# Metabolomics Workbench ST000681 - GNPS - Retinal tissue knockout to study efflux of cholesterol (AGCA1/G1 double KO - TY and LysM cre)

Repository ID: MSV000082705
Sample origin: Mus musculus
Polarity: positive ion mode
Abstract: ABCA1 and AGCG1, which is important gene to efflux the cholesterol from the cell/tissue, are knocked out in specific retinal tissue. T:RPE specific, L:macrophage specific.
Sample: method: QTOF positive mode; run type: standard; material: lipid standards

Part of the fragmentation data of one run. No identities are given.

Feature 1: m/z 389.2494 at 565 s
n mz Abundance
1 149.021 67
2 175.130 95
3 233.170 74
4 251.186 62
5 279.099 58
6 301.143 542
7 302.147 146
8 337.221 53
9 366.267 677
10 367.275 596
11 371.166 62
12 371.205 105
13 371.244 41
14 384.184 53
15 384.271 41
16 384.299 191
17 384.337 555
18 389.254 1000

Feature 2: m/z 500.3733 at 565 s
n mz Abundance
1 59.051 163
2 117.093 68
3 175.131 200
4 233.168 100
5 279.088 114
6 301.142 414
7 302.144 89
8 366.265 471
9 367.270 484
10 371.202 177
11 384.330 555
12 389.250 974
13 389.295 73
14 467.310 153
15 483.353 485
16 484.309 169
17 484.338 405
18 500.377 1000

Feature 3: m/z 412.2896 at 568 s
n mz Abundance
1 59.051 182
2 87.045 99
3 117.091 48
4 175.132 157
5 203.130 72
6 233.174 74
7 261.173 38
8 274.977 39
9 292.985 70
10 299.161 25
11 317.115 394
12 317.187 209
13 317.242 29
14 317.275 26
15 367.272 83
16 371.161 52
17 395.265 712
18 412.290 1000

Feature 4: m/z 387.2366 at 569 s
n mz Abundance
1 59.059 33
2 173.040 37
3 173.129 45
4 183.015 46
5 199.029 56
6 279.158 38
7 285.126 38
8 285.161 189
9 285.293 43
10 303.179 38
11 307.213 90
12 309.221 40
13 335.215 99
14 352.218 116
15 352.243 470
16 352.359 1000
17 387.233 630

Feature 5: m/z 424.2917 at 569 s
n mz Abundance
1 59.056 69
2 101.059 57
3 226.992 72
4 239.155 82
5 285.122 63
6 285.161 45
7 285.177 58
8 287.147 54
9 303.178 55
10 352.241 444
11 352.266 156
12 352.357 615
13 387.193 163
14 387.216 183
15 387.238 1000
16 407.263 54
17 407.337 75
18 424.294 237

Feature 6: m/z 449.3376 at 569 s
n mz Abundance
1 59.062 1000
2 352.245 43
3 352.354 81
4 387.234 183
5 395.263 32
6 423.249 30
7 440.280 109
8 440.320 103
9 449.335 236

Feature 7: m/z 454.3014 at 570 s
n mz Abundance
1 101.061 99
2 352.222 50
3 352.242 85
4 352.360 266
5 387.203 89
6 387.238 280
7 407.348 76
8 413.265 976
9 423.259 95
10 424.268 69
11 424.291 52
12 424.320 43
13 440.292 419
14 440.319 258
15 440.372 70
16 449.298 79
17 449.336 1000
18 454.299 398

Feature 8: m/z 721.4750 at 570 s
n mz Abundance
1 301.141 1000
2 413.266 35
3 449.342 36
4 579.291 130
5 579.535 792
6 721.483 963

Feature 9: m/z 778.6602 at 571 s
n mz Abundance
1 271.049 51
2 301.141 206
3 451.219 53
4 491.337 97
5 579.292 48
6 579.535 265
7 721.479 1000
8 743.625 302
9 761.638 107
10 778.658 274

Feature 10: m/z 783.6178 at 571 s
n mz Abundance
1 239.059 26
2 255.051 46
3 271.048 75
4 289.059 43
5 301.139 99
6 451.223 27
7 479.302 38
8 491.338 190
9 507.338 55
10 579.290 37
11 579.536 224
12 721.481 772
13 721.583 33
14 731.590 30
15 743.621 472
16 761.633 164
17 778.661 507
18 783.610 1000

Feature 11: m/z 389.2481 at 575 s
n mz Abundance
1 149.025 30
2 301.141 764
3 383.236 44
4 383.331 739
5 389.251 1000

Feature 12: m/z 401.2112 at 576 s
n mz Abundance
1 301.142 246
2 383.330 280
3 389.204 42
4 389.251 1000
5 401.213 411

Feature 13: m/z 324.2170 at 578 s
n mz Abundance
1 57.036 40
2 59.051 122
3 87.044 86
4 101.059 34
5 115.075 125
6 149.022 73
7 173.116 83
8 203.128 48
9 231.160 36
10 271.191 42
11 273.166 350
12 279.174 87
13 289.199 231
14 307.175 79
15 307.210 205
16 315.177 1000

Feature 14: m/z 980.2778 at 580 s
n mz Abundance
1 167.056 6
2 225.042 7
3 239.094 31
4 295.104 12
5 299.062 70
6 350.196 7
7 350.237 9
8 350.341 153
9 355.070 65
10 359.028 30
11 369.121 8
12 415.035 19
13 429.088 103
14 503.108 83
15 963.261 9
16 980.279 1000

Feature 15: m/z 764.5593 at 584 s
n mz Abundance
1 235.169 49
2 475.297 30
3 492.403 232
4 579.534 1000
5 764.552 803

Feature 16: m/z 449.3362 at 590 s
n mz Abundance
1 59.062 1000
2 337.213 167
3 449.339 649

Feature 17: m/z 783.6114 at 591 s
n mz Abundance
1 301.142 1000
2 579.295 164
3 579.537 373
4 783.613 881

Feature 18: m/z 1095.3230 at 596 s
n mz Abundance
1 59.062 36
2 1054.297 624
3 1058.298 987
4 1095.324 1000

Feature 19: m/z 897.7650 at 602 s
n mz Abundance
1 369.352 28
2 467.410 63
3 495.440 206
4 509.456 24
5 523.472 198
6 551.503 100
7 579.541 43
8 598.495 26
9 599.505 71
10 600.505 191
11 602.516 21
12 714.602 41
13 768.709 516
14 880.749 99
15 897.755 1000

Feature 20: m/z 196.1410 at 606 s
n mz Abundance
1 54.940 54
2 69.962 71
3 71.942 32
4 112.051 41
5 113.951 149
6 131.960 534
7 137.107 100
8 149.971 851
9 154.097 134
10 154.976 328
11 163.986 42
12 167.981 102
13 172.987 1000
14 187.007 55
15 190.998 49
16 196.144 323

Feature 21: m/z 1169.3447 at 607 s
n mz Abundance
1 355.071 39
2 429.090 51
3 891.253 125
4 1128.322 845
5 1129.323 63
6 1169.350 1000

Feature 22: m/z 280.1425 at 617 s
n mz Abundance
1 121.028 53
2 122.031 41
3 149.022 1000
4 150.026 991
5 205.085 61
6 206.089 170

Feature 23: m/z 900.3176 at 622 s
n mz Abundance
1 428.240 37
2 428.313 41
3 595.850 74
4 596.856 71
5 601.519 161
6 603.530 65
7 611.878 107
8 612.884 1000
9 613.891 541
10 614.898 41
11 900.304 441

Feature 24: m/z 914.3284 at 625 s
n mz Abundance
1 608.860 52
2 609.867 450
3 610.873 498
4 611.879 412
5 612.885 253
6 613.892 112
7 614.894 16
8 911.416 19
9 914.328 1000

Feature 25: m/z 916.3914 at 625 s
n mz Abundance
1 609.868 74
2 610.874 261
3 611.879 1000
4 612.885 873
5 613.891 492
6 614.897 83
7 913.421 37
8 914.330 83

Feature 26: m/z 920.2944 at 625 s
n mz Abundance
1 610.876 49
2 611.880 274
3 612.887 283
4 613.893 597
5 614.896 898
6 615.899 1000
7 616.905 68
8 916.344 94
9 917.412 38

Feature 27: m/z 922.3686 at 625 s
n mz Abundance
1 612.884 86
2 613.893 256
3 614.898 560
4 615.901 693
5 616.903 143
6 617.903 85
7 633.863 100
8 634.868 61
9 919.358 114
10 920.303 1000

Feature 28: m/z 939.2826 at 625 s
n mz Abundance
1 923.309 1000
2 935.256 128
3 939.282 752

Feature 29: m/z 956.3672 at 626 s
n mz Abundance
1 59.063 69
2 923.310 680
3 935.257 77
4 939.283 1000
5 956.363 997

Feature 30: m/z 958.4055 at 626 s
n mz Abundance
1 59.063 176
2 923.310 296
3 939.279 471
4 956.364 1000

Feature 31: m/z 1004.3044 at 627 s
n mz Abundance
1 918.273 61
2 919.281 49
3 922.304 198
4 923.312 34
5 956.358 108
6 958.375 1000
7 1000.290 132
8 1000.431 193
9 1004.300 250

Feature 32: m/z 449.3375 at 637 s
n mz Abundance
1 59.062 456
2 301.140 51
3 413.266 1000
4 449.336 415

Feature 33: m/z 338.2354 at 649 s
n mz Abundance
1 59.062 1000
2 60.065 154
3 60.083 293
4 87.045 72
5 88.114 55
6 101.059 228
7 115.074 40
8 129.053 30
9 135.114 39
10 149.022 97
11 187.096 44
12 205.091 37
13 303.193 32
14 321.190 135
15 321.221 32
16 321.316 53

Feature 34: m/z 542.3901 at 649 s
n mz Abundance
1 101.060 68
2 149.022 56
3 159.101 30
4 217.141 100
5 233.175 31
6 243.017 39
7 255.136 34
8 277.021 35
9 279.153 41
10 293.197 88
11 321.192 218
12 338.221 702
13 338.276 32
14 338.340 369
15 507.343 182
16 525.353 179
17 525.380 85
18 542.385 1000

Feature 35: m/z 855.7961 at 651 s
n mz Abundance
1 301.141 216
2 579.535 1000
3 585.545 50
4 855.799 678

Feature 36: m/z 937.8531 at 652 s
n mz Abundance
1 88.112 226
2 89.071 37
3 579.536 56
4 871.773 55
5 887.749 1000

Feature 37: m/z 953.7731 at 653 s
n mz Abundance
1 579.538 31
2 871.774 860
3 887.746 229
4 936.898 397
5 937.897 1000
6 953.778 656

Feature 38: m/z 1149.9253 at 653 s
n mz Abundance
1 301.139 37
2 871.775 1000
3 936.898 52
4 937.895 136
5 953.777 183
6 1149.931 271

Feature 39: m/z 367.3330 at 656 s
n mz Abundance
1 88.113 1000
2 89.116 368
3 149.022 41

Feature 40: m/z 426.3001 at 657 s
n mz Abundance
1 59.051 29
2 87.045 31
3 101.060 112
4 159.065 23
5 159.103 34
6 175.133 36
7 203.126 22
8 217.142 65
9 233.176 27
10 275.188 21
11 301.141 22
12 385.175 39
13 409.280 656
14 426.305 1000

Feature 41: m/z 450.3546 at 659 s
n mz Abundance
1 59.062 1000
2 60.065 121
3 60.082 58
4 149.022 40
5 385.175 30
6 391.286 46
7 409.280 490
8 426.306 724
9 426.358 33

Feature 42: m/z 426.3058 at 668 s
n mz Abundance
1 101.059 246
2 301.140 114
3 302.144 192
4 337.219 117
5 367.272 578
6 369.269 101
7 369.349 1000
8 371.158 143
9 371.359 830
10 379.244 119
11 384.305 217
12 384.341 442
13 386.338 151
14 386.369 191
15 396.260 594
16 396.289 99
17 409.283 415
18 426.306 584

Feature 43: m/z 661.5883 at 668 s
n mz Abundance
1 203.133 28
2 293.243 47
3 301.139 29
4 369.339 26
5 369.355 64
6 396.252 43
7 409.293 32
8 425.316 111
9 426.263 37
10 426.318 26
11 442.336 40
12 453.308 48
13 470.327 66
14 478.390 756
15 511.357 61
16 528.373 190
17 528.413 47
18 661.588 1000

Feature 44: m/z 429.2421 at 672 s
n mz Abundance
1 301.140 684
2 371.167 45
3 383.142 50
4 383.234 33
5 383.276 28
6 383.331 813
7 429.239 1000

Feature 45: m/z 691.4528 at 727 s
n mz Abundance
1 301.141 326
2 413.267 1000

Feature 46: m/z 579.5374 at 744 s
n mz Abundance
1 301.141 1000
2 579.534 146

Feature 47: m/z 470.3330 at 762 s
n mz Abundance
1 59.052 315
2 117.091 122
3 173.117 149
4 175.135 288
5 203.127 267
6 233.170 114
7 261.170 89
8 347.248 133
9 395.258 323
10 395.275 131
11 396.261 219
12 412.285 347
13 412.298 134
14 423.255 91
15 440.296 1000
16 440.323 457
17 453.313 334
18 470.337 854

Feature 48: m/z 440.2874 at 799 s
n mz Abundance
1 59.051 96
2 87.046 125
3 101.059 88
4 115.074 86
5 149.022 680
6 159.059 71
7 175.135 130
8 203.133 118
9 205.080 170
10 313.091 63
11 313.141 111
12 313.148 79
13 313.187 55
14 313.222 162
15 313.267 166
16 313.326 63
17 395.261 71
18 440.288 1000

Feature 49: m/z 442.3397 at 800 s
n mz Abundance
1 59.051 238
2 117.091 83
3 149.023 75
4 173.121 61
5 175.133 353
6 203.127 57
7 231.166 101
8 233.171 137
9 251.196 124
10 261.162 75
11 347.249 50
12 405.268 97
13 423.254 69
14 425.314 1000
15 440.243 70
16 440.290 955
17 440.325 528
18 442.335 659

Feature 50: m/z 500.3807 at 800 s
n mz Abundance
1 59.052 104
2 59.063 56
3 117.087 57
4 159.137 49
5 175.135 355
6 221.135 52
7 233.175 337
8 251.184 95
9 291.218 164
10 367.283 85
11 423.253 57
12 425.313 1000
13 440.285 405
14 440.314 224
15 442.281 243
16 442.337 865
17 483.350 370
18 500.374 236

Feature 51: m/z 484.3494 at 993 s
n mz Abundance
1 217.146 37
2 383.333 1000
3 395.261 77
4 409.280 157
5 412.291 64
6 426.269 38
7 426.293 42
8 426.311 121
9 467.319 71
10 467.339 45
11 484.353 66

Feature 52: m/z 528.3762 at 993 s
n mz Abundance
1 59.052 62
2 87.046 45
3 175.133 53
4 203.123 73
5 217.152 52
6 233.174 57
7 383.326 1000
8 395.260 86
9 409.266 183
10 412.286 37
11 426.301 93
12 426.322 60
13 467.314 98
14 467.333 56
15 484.297 51
16 484.346 285
17 511.345 52
18 528.374 104

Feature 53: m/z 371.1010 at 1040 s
n mz Abundance
1 149.023 1000
2 167.056 48
3 181.045 50
4 205.084 276
5 219.063 47
6 266.988 63
7 268.982 110
8 279.087 36
9 279.159 174
10 285.004 223
11 299.067 65
12 301.133 188
13 301.151 141
14 355.076 222

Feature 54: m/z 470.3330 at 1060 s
n mz Abundance
1 59.052 47
2 149.023 1000
3 167.033 49
4 205.083 42
5 205.094 57
6 266.996 40
7 268.975 39
8 279.096 36
9 279.158 50
10 283.031 37
11 285.013 98
12 303.025 92
13 355.062 104
14 371.099 64
15 391.286 34

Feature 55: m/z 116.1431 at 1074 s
n mz Abundance
1 58.068 114
2 60.086 8
3 74.096 240
4 116.145 1000
